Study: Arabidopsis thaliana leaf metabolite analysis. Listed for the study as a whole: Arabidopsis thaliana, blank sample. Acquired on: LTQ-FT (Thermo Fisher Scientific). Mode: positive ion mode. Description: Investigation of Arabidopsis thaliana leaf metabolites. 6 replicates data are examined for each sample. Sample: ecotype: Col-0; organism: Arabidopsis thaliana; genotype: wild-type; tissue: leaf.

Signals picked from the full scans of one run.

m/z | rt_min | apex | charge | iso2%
235.181 | 28.22 | 1.6e5 | - | -
235.181 | 28.34 | 1.6e5 | 1 | -
235.181 | 28.42 | 1.7e5 | - | -
309.998 | 28.51 | 7.2e4 | - | -
308.001 | 28.51 | 6.7e4 | - | -
235.181 | 28.78 | 1.5e5 | - | -
309.998 | 28.78 | 7.2e4 | - | -
235.181 | 28.81 | 1.8e5 | 1 | -
309.999 | 28.99 | 5.6e4 | - | -
309.998 | 29.02 | 6.8e4 | - | -
235.181 | 29.07 | 1.5e5 | - | -
308.002 | 29.09 | 5.5e4 | - | -
235.180 | 29.18 | 1.8e5 | - | -
579.171 | 29.37 | 7.7e5 | 1 | 4
540.244 | 29.37 | 1.3e5 | 1 | -
308.001 | 29.37 | 7.0e4 | - | -
309.998 | 29.37 | 6.9e4 | - | -
433.113 | 29.37 | 6.5e4 | - | -
1179.317 | 29.37 | 4.1e4 | 1 | -
235.181 | 29.40 | 1.4e5 | - | -
235.181 | 29.63 | 1.8e5 | - | -
235.181 | 29.91 | 1.5e5 | - | -
309.998 | 30.01 | 7.4e4 | - | -
308.001 | 30.07 | 6.8e4 | - | -
235.181 | 30.09 | 1.7e5 | 1 | -
235.181 | 30.26 | 1.4e5 | - | -
308.002 | 30.26 | 4.4e4 | - | -
235.180 | 30.29 | 1.7e5 | - | -
309.998 | 30.32 | 5.6e4 | - | -
235.181 | 30.38 | 1.6e5 | 1 | -
235.181 | 30.45 | 1.9e5 | - | -
399.122 | 30.45 | 5.0e4 | - | -
924.339 | 30.55 | 5.8e4 | - | -
924.195 | 30.56 | 5.8e4 | - | -
924.052 | 30.56 | 5.1e4 | - | -
308.002 | 30.59 | 5.1e4 | - | -
235.181 | 30.61 | 1.6e5 | - | -
1078.060 | 30.62 | 5.0e4 | - | -
923.908 | 30.65 | 5.1e4 | - | -
1438.372 | 30.68 | 1.7e5 | 1 | 29
733.159 | 30.68 | 8.8e4 | 1 | -
728.203 | 30.70 | 3.7e5 | 1 | 9
1443.327 | 30.70 | 6.8e4 | 1 | -
679.150 | 30.71 | 9.4e4 | 1 | -
563.139 | 30.71 | 8.3e4 | 1 | -
235.181 | 30.73 | 1.8e5 | - | -
1319.450 | 30.74 | 4.0e4 | 1 | -
308.001 | 30.76 | 6.6e4 | - | -
1406.346 | 30.98 | 4.8e4 | 1 | 30
1374.319 | 31.03 | 6.3e4 | 1 | 37
696.177 | 31.04 | 2.7e5 | 1 | -
701.132 | 31.04 | 7.2e4 | 1 | -
308.001 | 31.12 | 7.2e4 | - | -
235.181 | 31.15 | 1.8e5 | - | -
309.998 | 31.27 | 5.9e4 | - | -
235.181 | 31.29 | 1.4e5 | - | -
525.087 | 31.33 | 4.5e4 | - | -
728.203 | 31.35 | 2.0e5 | 1 | 10
308.002 | 31.35 | 5.3e4 | - | -
733.159 | 31.35 | 5.2e4 | 1 | -
679.150 | 31.36 | 7.0e4 | - | -
235.181 | 31.47 | 1.6e5 | 1 | -
308.001 | 31.47 | 7.1e4 | - | -
309.998 | 31.47 | 6.9e4 | - | -
517.203 | 31.55 | 6.0e4 | - | -
235.181 | 31.67 | 1.6e5 | - | -
524.176 | 31.77 | 4.1e4 | - | -
235.180 | 31.83 | 1.7e5 | - | -
679.150 | 31.88 | 1.6e5 | 1 | -
1438.372 | 31.88 | 1.4e5 | 1 | 34
733.158 | 31.88 | 9.4e4 | 1 | -
1319.450 | 31.88 | 4.0e4 | 1 | -
728.203 | 31.89 | 3.0e5 | 1 | 11
563.139 | 31.89 | 7.1e4 | 1 | -
1443.327 | 31.89 | 4.4e4 | 1 | -
235.181 | 32.05 | 1.7e5 | - | -
309.998 | 32.17 | 6.7e4 | - | -
309.998 | 32.24 | 6.9e4 | - | -
378.036 | 32.29 | 7.6e4 | - | -
235.181 | 32.30 | 1.7e5 | - | -
308.001 | 32.30 | 6.6e4 | - | -
309.998 | 32.44 | 7.0e4 | - | -
426.233 | 32.46 | 4.0e4 | - | -
378.037 | 32.47 | 7.8e4 | - | -
235.181 | 32.52 | 1.7e5 | - | -
1416.245 | 32.61 | 5.1e4 | - | -
1399.271 | 32.62 | 8.6e4 | 1 | 26
870.179 | 32.64 | 2.6e5 | 2 | -
1075.165 | 32.64 | 1.6e5 | 1 | 20
235.181 | 32.64 | 1.5e5 | - | -
1059.193 | 32.64 | 1.0e5 | 1 | -
1065.210 | 32.64 | 8.8e4 | 1 | -
735.085 | 32.64 | 5.4e4 | - | -
698.192 | 32.65 | 2.2e5 | 1 | -
703.148 | 32.65 | 2.1e5 | 1 | -
1415.244 | 32.65 | 8.9e4 | - | -
341.087 | 32.65 | 7.4e4 | - | -
207.065 | 32.65 | 6.6e4 | - | -
700.140 | 32.67 | 1.4e5 | 2 | -
225.076 | 32.67 | 7.6e4 | - | -
530.100 | 32.67 | 4.3e4 | - | -
235.181 | 32.83 | 1.5e5 | 1 | -
235.181 | 32.86 | 1.7e5 | 1 | -
358.113 | 32.91 | 2.8e5 | 1 | -
698.193 | 32.91 | 1.0e5 | 1 | -
719.113 | 32.91 | 7.8e4 | - | -
363.069 | 32.91 | 7.8e4 | 1 | -
308.002 | 33.03 | 5.2e4 | - | -
235.181 | 33.06 | 1.9e5 | 1 | -
309.998 | 33.08 | 7.3e4 | - | -
235.181 | 33.09 | 1.8e5 | 1 | -
235.180 | 33.23 | 1.8e5 | - | -
376.039 | 33.27 | 8.9e4 | - | -
309.998 | 33.50 | 6.7e4 | - | -
235.181 | 33.61 | 1.9e5 | - | -
308.001 | 33.62 | 6.8e4 | - | -
309.998 | 33.65 | 6.8e4 | - | -
388.160 | 33.77 | 4.0e4 | - | -
235.181 | 33.79 | 1.8e5 | 1 | -
508.154 | 33.81 | 5.4e4 | - | -
235.181 | 33.93 | 1.5e5 | - | -
235.181 | 33.97 | 1.5e5 | - | -
235.181 | 34.17 | 2.1e5 | - | -
235.181 | 34.24 | 1.5e5 | 1 | -
575.176 | 34.26 | 7.3e4 | - | -
457.207 | 34.27 | 5.1e4 | - | -
1123.209 | 34.27 | 4.3e4 | - | -
235.181 | 34.34 | 1.9e5 | - | -
380.032 | 34.38 | 4.0e4 | - | -
882.390 | 34.44 | 8.3e4 | 1 | -
235.181 | 34.46 | 1.9e5 | - | -
742.219 | 34.46 | 1.0e5 | 1 | -
309.999 | 34.47 | 6.2e4 | - | -
821.324 | 34.49 | 5.7e4 | - | -
376.039 | 34.56 | 8.0e4 | - | -
457.207 | 34.65 | 8.4e4 | 1 | -
235.181 | 34.67 | 1.9e5 | 1 | -
710.193 | 34.68 | 5.9e4 | - | -
910.385 | 34.68 | 4.0e4 | - | -
235.181 | 34.70 | 1.9e5 | - | -
742.219 | 34.70 | 1.1e5 | 1 | -
309.998 | 34.73 | 8.7e4 | - | -
308.001 | 34.74 | 7.0e4 | - | -
235.181 | 34.82 | 2.0e5 | - | -
457.207 | 34.83 | 1.7e5 | 1 | -
512.234 | 34.83 | 4.7e4 | - | -
495.207 | 34.85 | 4.7e4 | - | -
236.184 | 34.97 | 3.9e4 | - | -
308.002 | 34.98 | 5.2e4 | 1 | -
235.180 | 35.02 | 1.8e5 | - | -
308.001 | 35.05 | 7.6e4 | - | -
235.181 | 35.14 | 1.5e5 | - | -
309.998 | 35.18 | 8.6e4 | - | -
742.219 | 35.18 | 4.0e4 | - | -
1050.469 | 35.24 | 4.1e4 | - | -
496.181 | 35.30 | 4.3e4 | - | -
235.181 | 35.42 | 1.9e5 | - | -
376.039 | 35.47 | 8.7e4 | - | -
235.181 | 35.48 | 1.9e5 | 1 | -
202.126 | 35.57 | 4.5e4 | - | -
380.032 | 35.62 | 4.4e4 | - | -
309.999 | 35.74 | 6.0e4 | - | -
235.180 | 35.76 | 2.1e5 | 1 | -
309.998 | 35.82 | 7.9e4 | - | -
235.181 | 35.91 | 1.7e5 | - | -
308.001 | 35.98 | 8.2e4 | - | -
235.181 | 36.00 | 1.8e5 | - | -
308.002 | 36.15 | 5.6e4 | - | -
235.181 | 36.18 | 2.4e5 | 1 | -
376.038 | 36.18 | 1.4e5 | - | -
378.035 | 36.18 | 1.2e5 | - | -
309.998 | 36.27 | 8.3e4 | - | -
235.181 | 36.41 | 1.9e5 | - | -
543.207 | 36.41 | 9.2e4 | - | -
560.234 | 36.42 | 5.1e4 | - | -
309.998 | 36.47 | 7.5e4 | - | -
308.001 | 36.51 | 8.1e4 | - | -
235.181 | 36.65 | 1.9e5 | - | -
309.998 | 36.65 | 8.7e4 | - | -
501.269 | 36.79 | 1.1e5 | 1 | -
518.296 | 36.79 | 6.5e4 | - | -
339.217 | 36.79 | 5.8e4 | - | -
523.251 | 36.80 | 7.3e4 | - | -
235.181 | 36.85 | 2.0e5 | 1 | -
609.281 | 36.89 | 1.9e5 | - | -
235.181 | 36.92 | 1.8e5 | - | -
731.179 | 36.92 | 3.9e4 | - | -
1132.547 | 37.03 | 3.9e4 | 1 | -
309.999 | 37.07 | 7.3e4 | - | -
811.418 | 37.10 | 5.9e4 | - | -
235.181 | 37.18 | 1.9e5 | - | -
235.181 | 37.21 | 1.7e5 | - | -
235.181 | 37.27 | 2.0e5 | - | -
1132.548 | 37.27 | 5.6e4 | 1 | -
235.181 | 37.44 | 2.0e5 | - | -
1114.536 | 37.53 | 3.2e5 | 1 | 20
378.036 | 37.53 | 1.1e5 | - | -
235.181 | 37.59 | 2.1e5 | - | -
309.999 | 37.66 | 7.5e4 | - | -
309.998 | 37.74 | 8.6e4 | - | -
